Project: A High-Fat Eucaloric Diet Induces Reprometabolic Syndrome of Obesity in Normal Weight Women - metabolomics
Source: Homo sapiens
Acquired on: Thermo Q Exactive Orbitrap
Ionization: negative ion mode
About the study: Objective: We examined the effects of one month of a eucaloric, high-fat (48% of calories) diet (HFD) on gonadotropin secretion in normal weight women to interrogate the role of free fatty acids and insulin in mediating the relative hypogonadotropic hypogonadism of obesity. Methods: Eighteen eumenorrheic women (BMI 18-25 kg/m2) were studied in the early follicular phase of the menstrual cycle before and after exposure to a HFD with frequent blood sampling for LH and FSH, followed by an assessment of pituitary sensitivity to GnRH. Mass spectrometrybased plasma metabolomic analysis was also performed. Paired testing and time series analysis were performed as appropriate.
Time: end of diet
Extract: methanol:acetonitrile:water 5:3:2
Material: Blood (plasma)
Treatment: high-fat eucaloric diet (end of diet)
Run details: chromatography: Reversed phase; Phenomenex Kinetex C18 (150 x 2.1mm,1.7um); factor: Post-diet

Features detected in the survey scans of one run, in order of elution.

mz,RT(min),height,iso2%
156.944,3.67,1.9e5,-
224.069,3.67,1.6e5,-
127.014,3.67,1.3e5,-
187.037,3.67,1.2e5,-
79.016,3.67,1.1e5,-
179.020,3.67,1.0e5,-
152.009,3.67,9.7e4,-
200.077,3.67,9.1e4,-
137.009,3.67,9.0e4,-
180.041,3.67,8.9e4,-
174.933,3.67,8.6e4,-
238.110,3.67,7.8e4,-
890.465,3.67,7.5e4,-
273.111,3.67,7.3e4,-
85.003,3.68,2.9e5,-
185.057,3.68,2.9e5,-
250.085,3.68,2.8e5,-
214.084,3.68,2.4e5,-
132.030,3.68,2.0e5,-
159.999,3.68,1.7e5,-
205.966,3.68,1.6e5,-
236.094,3.68,1.0e5,-
206.068,3.68,9.3e4,-
213.097,3.68,9.2e4,-
207.088,3.68,8.2e4,-
262.988,3.68,7.8e4,-
180.032,3.68,6.7e4,-
330.122,3.69,8.9e4,-
139.014,3.69,8.8e4,-
220.084,3.69,7.7e4,-
235.074,3.69,1.6e5,-
254.080,3.69,9.1e4,-
201.052,3.70,1.2e5,-
213.053,3.70,2.1e5,-
161.010,3.70,1.5e5,-
201.097,3.70,1.1e5,-
256.132,3.70,1.1e5,-
152.082,3.70,9.3e4,-
245.116,3.70,8.7e4,-
175.081,3.70,6.9e4,-
359.149,3.70,6.8e4,-
136.014,3.71,3.6e5,-
190.036,3.71,2.0e5,-
141.029,3.71,1.1e5,-
117.931,3.71,1.0e5,-
228.108,3.71,9.4e4,-
262.988,3.71,9.1e4,-
160.087,3.71,8.9e4,-
173.057,3.72,3.9e5,-
182.950,3.72,1.9e5,-
106.010,3.72,1.6e5,-
190.109,3.72,1.2e5,-
106.048,3.72,1.2e5,-
163.098,3.72,1.0e5,-
289.096,3.72,8.5e4,-
100.925,3.72,7.8e4,-
244.095,3.72,7.5e4,-
108.027,3.72,6.6e4,-
131.043,3.72,3.5e5,-
132.922,3.72,1.9e5,-
123.038,3.72,1.6e5,-
106.070,3.72,1.6e5,-
213.078,3.72,1.1e5,-
309.122,3.72,1.0e5,-
186.066,3.72,7.5e4,-
207.088,3.72,7.3e4,-
144.038,3.72,6.4e4,-
106.045,3.73,2.5e5,-
108.032,3.73,1.9e5,-
212.077,3.73,9.9e4,-
238.093,3.73,9.0e4,-
137.071,3.73,8.7e4,-
176.065,3.73,8.4e4,-
246.100,3.73,7.3e4,-
248.080,3.73,1.2e5,-
162.086,3.73,1.0e5,-
147.074,3.73,9.0e4,-
66.016,3.74,8.0e4,-
178.066,3.75,1.3e5,-
140.939,3.75,1.2e5,-
284.268,3.75,9.9e4,-
113.071,3.75,8.5e4,-
611.384,3.75,8.2e4,-
453.271,3.75,6.2e4,-
159.938,3.75,3.9e5,-
346.993,3.75,3.3e5,-
885.551,3.75,2.1e5,-
87.839,3.75,1.2e5,-
201.957,3.75,1.1e5,-
579.358,3.75,1.1e5,-
192.088,3.75,7.7e4,-
258.100,3.75,6.1e4,-
288.073,3.76,1.7e5,-
194.049,3.76,1.6e5,-
890.465,3.76,1.5e5,-
726.546,3.76,1.4e5,-
687.579,3.76,1.1e5,-
231.088,3.76,6.0e4,-
134.893,3.76,3.9e5,-
776.561,3.76,3.7e5,-
595.495,3.76,1.5e5,-
136.890,3.76,1.5e5,-
215.093,3.76,1.0e5,-
124.058,3.76,7.5e4,-
207.105,3.76,7.1e4,-
253.217,3.76,5.6e4,-
722.514,3.77,2.6e5,-
87.839,3.77,1.5e5,-
818.592,3.77,1.4e5,-
256.236,3.77,9.8e4,-
87.951,3.77,7.4e4,-
864.577,3.77,6.9e4,-
257.847,3.77,6.6e4,-
174.886,3.77,6.4e4,-
84.725,3.77,5.8e4,-
716.525,3.77,3.1e5,-
256.846,3.77,2.6e5,-
698.514,3.77,4.8e4,-
83.171,3.77,4.7e4,-
160.935,3.78,3.7e5,-
201.906,3.78,5.8e4,-
804.576,3.78,2.6e5,-
351.203,3.78,1.7e5,-
858.527,3.78,1.4e5,-
828.577,3.78,1.0e5,-
850.561,3.78,9.5e4,-
252.903,3.78,9.2e4,-
525.282,3.78,8.1e4,-
164.034,3.78,6.7e4,-
857.676,3.78,6.4e4,-
830.496,3.78,6.1e4,-
92.727,3.78,5.6e4,-
274.886,3.78,5.3e4,-
816.518,3.78,3.7e4,-
91.002,3.79,3.4e5,-
248.961,3.79,3.2e5,-
180.972,3.79,3.0e5,-
173.056,3.79,2.3e5,-
316.948,3.79,1.1e5,-
145.923,3.79,1.1e5,-
215.009,3.79,1.0e5,-
102.955,3.79,9.9e4,-
185.915,3.79,7.0e4,-
129.975,3.79,6.7e4,-
320.891,3.79,5.5e4,-
130.050,3.79,4.9e4,-
285.083,3.80,3.1e5,-
564.331,3.80,2.5e5,-
101.932,3.80,2.5e5,-
71.012,3.80,2.3e5,-
262.976,3.80,2.2e5,-
128.958,3.80,2.1e5,-
134.046,3.80,1.6e5,-
387.115,3.80,1.5e5,-
342.000,3.80,1.4e5,-
330.964,3.80,1.3e5,-
461.965,3.80,1.3e5,-
98.938,3.80,1.2e5,-
159.040,3.80,9.7e4,-
154.995,3.80,9.3e4,-
341.109,3.80,7.6e4,-
636.351,3.80,7.1e4,-
117.054,3.80,6.0e4,-
586.316,3.80,5.5e4,-
142.928,3.80,5.5e4,-
142.050,3.80,4.8e4,-
167.996,3.80,4.7e4,-
161.935,3.80,4.5e4,-
264.935,3.80,4.3e4,-
784.514,3.80,4.2e4,-
266.919,3.80,3.9e4,-
524.279,3.80,2.4e5,-
155.990,3.80,2.1e5,-
747.567,3.80,2.0e5,-
172.997,3.80,1.8e5,-
832.514,3.80,1.7e5,-
478.295,3.80,1.7e5,-
856.512,3.80,1.5e5,-
634.335,3.80,1.1e5,-
137.023,3.80,8.1e4,-
368.985,3.80,7.2e4,-
538.316,3.80,6.1e4,-
276.992,3.80,5.4e4,-
760.513,3.80,5.0e4,-
401.131,3.80,4.9e4,-
131.070,3.80,4.7e4,-
437.268,3.80,4.7e4,-
656.319,3.80,4.7e4,-
125.023,3.80,4.2e4,-
189.016,3.80,4.0e4,-
858.678,3.80,3.9e4,-
84.989,3.80,3.8e4,-
348.001,3.81,4.1e5,-
810.530,3.81,3.2e5,13
476.279,3.81,2.0e5,-
348.998,3.81,1.7e5,-
786.530,3.81,1.6e5,-
578.347,3.81,1.6e5,-
92.727,3.81,9.7e4,-
306.077,3.81,6.6e4,-
